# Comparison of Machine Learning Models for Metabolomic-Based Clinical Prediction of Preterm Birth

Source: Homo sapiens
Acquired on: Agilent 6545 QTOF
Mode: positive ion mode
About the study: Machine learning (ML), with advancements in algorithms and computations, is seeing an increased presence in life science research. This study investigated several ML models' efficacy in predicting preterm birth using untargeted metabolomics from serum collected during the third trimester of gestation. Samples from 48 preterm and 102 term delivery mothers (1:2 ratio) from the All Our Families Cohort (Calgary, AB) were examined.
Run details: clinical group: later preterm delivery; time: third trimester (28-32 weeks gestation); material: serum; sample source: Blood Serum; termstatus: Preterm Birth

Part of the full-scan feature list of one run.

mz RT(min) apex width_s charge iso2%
459.790 10.61 4.2e2 7 - -
592.378 10.61 2.8e3 11 2 -
331.187 10.61 5.3e2 5 - -
289.214 10.61 4.9e2 12 - -
473.329 10.62 1.1e3 12 - -
311.197 10.62 5.3e2 4 - -
317.208 10.62 6.3e2 8 - -
236.164 10.64 1.6e3 4 - -
373.234 10.64 9.7e2 4 - -
590.402 10.64 8.3e2 13 - -
927.619 10.64 5.3e2 11 - -
401.265 10.64 5.2e2 8 - -
361.234 10.64 5.0e2 4 - -
100.956 10.64 4.6e2 70 - -
709.451 10.64 4.2e2 11 2 -
399.199 10.65 9.6e2 4 1 -
91.505 10.65 2.3e3 240 - -
161.096 10.65 1.0e3 4 - -
142.976 10.65 5.5e2 24 - -
421.232 10.66 2.5e3 3 1 -
259.064 10.66 5.5e2 3 - -
300.090 10.66 5.4e2 4 - -
57.069 10.66 4.4e2 4 - -
472.828 10.66 2.2e3 12 - -
589.901 10.66 1.4e3 13 - -
296.153 10.66 1.3e3 3 2 -
399.250 10.66 1.0e3 3 - -
593.381 10.66 6.0e2 14 - -
316.666 10.66 5.9e2 3 - -
199.094 10.67 2.8e3 4 2 -
464.313 10.67 8.1e2 10 - -
327.229 10.67 5.1e2 3 - -
99.969 10.68 4.6e2 5 - -
283.224 10.69 6.0e2 7 - -
570.365 10.70 2.8e3 13 - -
387.250 10.70 4.4e2 4 - -
721.469 10.70 4.3e2 7 - -
693.474 10.71 2.9e3 9 1 -
327.250 10.72 6.2e2 13 - -
567.888 10.73 1.6e3 12 2 -
450.814 10.73 1.9e3 11 - -
91.008 10.73 6.8e2 83 - -
503.354 10.73 6.2e2 6 - -
688.519 10.73 6.0e2 10 - -
570.867 10.74 1.7e3 12 2 -
687.438 10.74 6.8e2 12 2 -
465.956 10.74 4.3e2 12 3 -
371.276 10.74 7.1e2 13 - -
397.198 10.75 5.3e2 5 - -
883.594 10.76 7.7e2 11 1 -
107.966 10.77 4.6e2 30 - -
451.316 10.77 8.4e2 12 - -
662.947 10.79 5.5e2 15 2 -
335.124 10.80 1.0e3 4 - -
665.425 10.80 8.7e2 13 1 -
549.356 10.81 6.0e2 14 - -
367.187 10.82 1.1e3 6 - -
546.376 10.82 9.8e2 14 - -
665.927 10.82 6.1e2 12 - -
548.854 10.83 1.9e3 13 - -
545.875 10.83 1.7e3 11 - -
92.503 10.84 4.4e2 28 - -
429.303 10.86 5.9e2 10 - -
649.448 10.87 1.8e3 10 1 -
438.287 10.87 1.1e3 10 2 -
853.583 10.87 4.8e2 9 - -
428.801 10.88 1.1e3 11 - -
402.263 10.89 5.2e2 3 - -
431.279 10.89 2.8e3 12 2 -
314.305 10.90 1.4e3 3 - -
311.198 10.90 5.9e2 6 - -
641.436 10.90 4.3e2 12 - -
839.568 10.90 1.1e3 10 - -
269.247 10.90 1.0e3 4 - -
643.412 10.91 1.2e3 12 2 -
495.292 10.91 1.1e3 3 1 -
339.157 10.92 9.2e2 4 - -
341.153 10.92 4.7e2 4 - -
140.068 10.92 4.6e2 19 - -
840.571 10.92 4.5e2 10 - -
640.934 10.93 6.1e2 12 - -
579.291 10.94 2.3e3 3 1 -
523.861 10.94 1.7e3 13 2 -
327.250 10.94 4.6e2 5 - -
324.216 10.94 2.4e3 4 1 -
317.114 10.95 4.6e2 4 - -
409.197 10.95 3.0e3 5 1 -
526.841 10.95 1.8e3 14 - -
411.092 10.96 4.3e2 3 - -
515.348 10.96 4.2e2 11 - -
527.342 10.97 6.1e2 14 - -
445.294 10.98 4.7e2 4 - -
621.399 10.99 1.5e3 13 2 -
354.263 11.01 2.0e3 3 1 -
618.921 11.01 7.5e2 13 - -
253.143 11.02 1.1e3 4 - -
409.266 11.03 1.6e3 12 - -
353.208 11.04 1.7e3 3 - -
502.350 11.04 8.2e2 12 2 -
355.244 11.04 5.9e2 5 - -
619.424 11.04 5.2e2 12 - -
795.542 11.05 1.3e3 10 1 -
409.768 11.05 6.8e2 10 - -
488.810 11.05 4.9e2 7 - -
340.393 11.06 5.5e2 24 - -
504.828 11.08 1.7e3 12 2 -
605.422 11.08 7.5e2 8 - -
599.888 11.09 9.7e2 14 2 -
107.966 11.09 4.6e2 16 - -
596.909 11.09 9.4e2 13 - -
124.964 11.10 5.4e2 152 - -
501.848 11.10 1.5e3 12 - -
599.386 11.11 1.7e3 13 - -
597.410 11.11 5.2e2 16 - -
283.224 11.13 2.6e3 5 1 -
186.584 11.13 5.6e2 3 - -
297.240 11.13 4.6e2 10 - -
482.815 11.17 1.4e3 11 - -
479.835 11.19 1.3e3 12 2 -
751.516 11.19 1.0e3 10 1 -
482.313 11.20 2.9e3 11 1 -
61.007 11.20 4.2e2 8 - -
361.177 11.21 2.2e3 6 - -
575.396 11.22 6.0e2 14 - -
581.364 11.22 4.3e2 2 - -
577.875 11.23 9.6e2 14 2 -
362.180 11.24 4.9e2 6 - -
574.895 11.24 8.9e2 12 - -
366.206 11.24 8.1e2 3 - -
669.955 11.25 4.5e2 12 - -
577.373 11.27 1.6e3 14 - -
349.177 11.27 1.4e3 4 1 -
672.433 11.27 5.1e2 14 - -
551.354 11.30 4.8e2 6 - -
439.188 11.30 2.0e3 4 1 34
421.215 11.31 4.4e2 4 - -
509.307 11.31 8.9e2 4 - -
190.599 11.31 7.3e2 3 - -
507.328 11.31 6.4e2 6 - -
173.132 11.31 5.0e2 4 - -
211.112 11.32 1.1e3 4 2 -
385.168 11.32 1.0e3 4 - -
463.302 11.32 7.1e2 6 - -
405.224 11.32 4.2e2 3 - -
375.249 11.33 5.0e2 7 - -
460.300 11.34 2.0e3 11 - -
467.308 11.34 1.2e3 9 2 -
419.276 11.34 6.3e2 6 - -
555.862 11.35 8.9e2 12 - -
384.252 11.35 4.6e2 2 - -
457.822 11.35 8.4e2 11 - -
552.882 11.36 8.6e2 11 - -
707.490 11.36 6.3e2 10 - -
650.420 11.36 6.3e2 12 2 -
555.360 11.37 1.6e3 11 - -
391.187 11.37 9.8e2 10 1 -
373.234 11.37 4.9e2 7 - -
460.802 11.37 8.5e2 11 - -
553.384 11.38 6.7e2 11 - -
92.503 11.39 4.2e2 4 - -
458.324 11.40 4.6e2 10 - -
464.830 11.40 4.2e2 9 - -
361.177 11.42 1.5e3 8 - -
649.448 11.42 4.7e2 6 - -
533.848 11.43 6.8e2 15 - -
531.370 11.44 4.5e2 14 - -
313.213 11.45 9.3e2 7 - -
605.422 11.45 5.7e2 7 - -
479.261 11.46 6.4e2 3 - -
305.246 11.46 6.3e2 5 - -
350.304 11.46 6.0e2 4 - -
291.229 11.46 4.2e2 8 - -
287.238 11.46 4.9e2 6 - -
100.957 11.47 4.6e2 29 - -
723.427 11.47 2.8e3 2 1 -
133.930 11.47 4.2e2 15 - -
321.239 11.48 1.7e3 3 1 -
487.338 11.48 4.6e2 4 - -
99.969 11.48 4.5e2 24 - -
853.583 11.50 4.7e2 9 - -
325.213 11.50 1.4e3 4 1 -
561.397 11.50 7.5e2 6 - -
517.369 11.51 6.4e2 6 - -
303.231 11.52 1.1e3 5 - -
628.407 11.52 6.2e2 16 - -
473.343 11.53 6.4e2 6 - -
233.190 11.54 1.2e3 3 - -
100.112 11.54 9.9e2 162 - -
530.869 11.54 7.1e2 15 - -
348.288 11.54 4.3e2 5 - -
533.347 11.55 1.2e3 14 1 -
438.287 11.56 8.1e2 8 2 -
429.318 11.57 7.5e2 5 - -
385.292 11.58 4.6e2 5 - -
101.071 11.58 4.3e2 28 - -
122.097 11.60 5.7e2 135 - -
606.394 11.61 8.6e2 12 - -
513.506 11.61 5.5e2 6 - -
512.503 11.62 1.7e3 6 - -
508.856 11.63 8.7e2 9 2 -
